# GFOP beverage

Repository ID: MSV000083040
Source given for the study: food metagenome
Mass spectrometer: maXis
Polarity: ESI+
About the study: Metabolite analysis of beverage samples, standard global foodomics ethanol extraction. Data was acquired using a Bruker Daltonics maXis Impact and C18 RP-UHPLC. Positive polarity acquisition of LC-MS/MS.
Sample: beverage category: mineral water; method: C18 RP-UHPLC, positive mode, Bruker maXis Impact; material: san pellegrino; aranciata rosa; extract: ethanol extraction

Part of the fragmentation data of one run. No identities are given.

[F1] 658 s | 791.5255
strong (>30%): 791.528
medium (5-30%): 184.074 535.291
weak (<5%): 190.902 284.816 337.277 512.298 651.530 788.616

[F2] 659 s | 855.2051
strong (>30%): 355.070 356.072 855.204
medium (5-30%): 167.056 190.902 223.065 281.052 285.008 299.063 300.062 301.063 357.068 359.030 360.028 371.104 372.105 373.100 685.535

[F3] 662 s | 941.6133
strong (>30%): 941.615
weak (<5%): 777.535

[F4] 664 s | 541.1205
strong (>30%): 541.120
medium (5-30%): 299.062 301.058
weak (<5%): 147.066 149.046 150.045 151.041 167.056 203.053 281.054 282.054 283.049 300.061 302.063 345.975 346.978 361.028 417.034

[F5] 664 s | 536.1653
strong (>30%): 149.045 281.051 299.063
medium (5-30%): 147.065 167.056 221.085 223.064 225.044 239.095 282.054 283.048 300.063 301.061 344.976 359.028 415.037 416.037 417.033

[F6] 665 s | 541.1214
strong (>30%): 541.121
medium (5-30%): 299.062 301.060
weak (<5%): 147.066 149.044 150.047 167.055 239.100 281.051 282.053 283.049 300.063 302.061 346.976 347.976 361.026 417.033 418.032

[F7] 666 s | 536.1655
strong (>30%): 149.045 281.052 299.063
medium (5-30%): 147.066 167.056 223.065 225.043 239.097 282.051 282.279 300.060 301.060 341.021 344.978 345.977 359.030 415.037 503.107

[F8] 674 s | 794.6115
strong (>30%): 794.613

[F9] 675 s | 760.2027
strong (>30%): 223.065 299.061 355.070 356.071 371.102 429.092
medium (5-30%): 225.044 281.052 285.010 297.080 300.068 341.021 357.075 359.033 372.100 373.095 430.084 757.031

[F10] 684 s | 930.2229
strong (>30%): 930.224
medium (5-30%): 223.064 299.064 355.071 356.071 357.068 358.068 359.030 361.030 371.098 372.103 373.098 430.093 431.089 432.085 445.121 447.116
weak (<5%): 301.061

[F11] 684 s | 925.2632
strong (>30%): 355.070 356.071 371.102 429.090
medium (5-30%): 223.064 281.051 297.085 299.062 341.020 357.070 359.031 372.103 373.095 430.090 431.087 445.120 446.118 921.747

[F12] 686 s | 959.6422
strong (>30%): 959.637
medium (5-30%): 475.290 901.735 902.732
weak (<5%): 649.413 707.458 823.535

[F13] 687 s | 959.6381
strong (>30%): 959.637
medium (5-30%): 901.717
weak (<5%): 80.948 99.079 591.382 902.713 957.160

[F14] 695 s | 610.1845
strong (>30%): 239.096 285.010 299.062 355.071 356.071
medium (5-30%): 147.066 149.045 167.056 221.085 240.096 267.000 281.052 286.011 300.064 357.069 400.986 415.037 418.996

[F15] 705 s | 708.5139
strong (>30%): 495.268 551.329 552.333 607.394 608.396 663.456 664.456
medium (5-30%): 439.200 496.271 553.334 609.406 665.465
weak (<5%): 440.201 497.268 663.343 705.802

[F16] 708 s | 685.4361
strong (>30%): 685.436

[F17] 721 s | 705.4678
strong (>30%): 607.391 705.466
medium (5-30%): 158.966 495.264 533.331 551.326 552.334 641.510 663.449 690.120

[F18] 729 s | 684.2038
strong (>30%): 149.045 221.086 225.043 239.096 299.063 341.019 355.071 359.029 360.028 429.089 430.089
medium (5-30%): 147.066 167.056 207.033 285.012 356.071 361.028 431.088

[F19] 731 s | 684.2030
strong (>30%): 149.045 225.044 239.096 341.019 355.070 359.030 360.029 429.089
medium (5-30%): 147.066 167.056 221.085 285.010 299.062 342.020 356.070 361.026 430.089 431.087

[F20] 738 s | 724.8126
strong (>30%): 685.433 724.816
medium (5-30%): 158.967 661.542 686.437 709.821 710.151

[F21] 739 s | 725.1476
strong (>30%): 685.437 725.142
medium (5-30%): 158.964 226.952 661.541 686.438 687.449 709.470 709.817

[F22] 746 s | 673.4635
strong (>30%): 605.475 606.480
medium (5-30%): 327.249 377.266 495.439 517.424 607.483
weak (<5%): 383.321

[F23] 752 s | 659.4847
strong (>30%): 591.497 592.501
medium (5-30%): 90.978 383.314 593.502 657.501
weak (<5%): 301.213 405.301 551.517

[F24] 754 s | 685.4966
strong (>30%): 617.510 618.512
medium (5-30%): 90.978 405.291 619.513 683.443 683.513
weak (<5%): 682.564

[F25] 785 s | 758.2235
strong (>30%): 167.056 221.084 225.043 239.096 281.052 299.062 355.070 359.028 415.037 429.089
medium (5-30%): 149.045 300.060 341.017 356.065 361.029 416.037 430.089 503.109
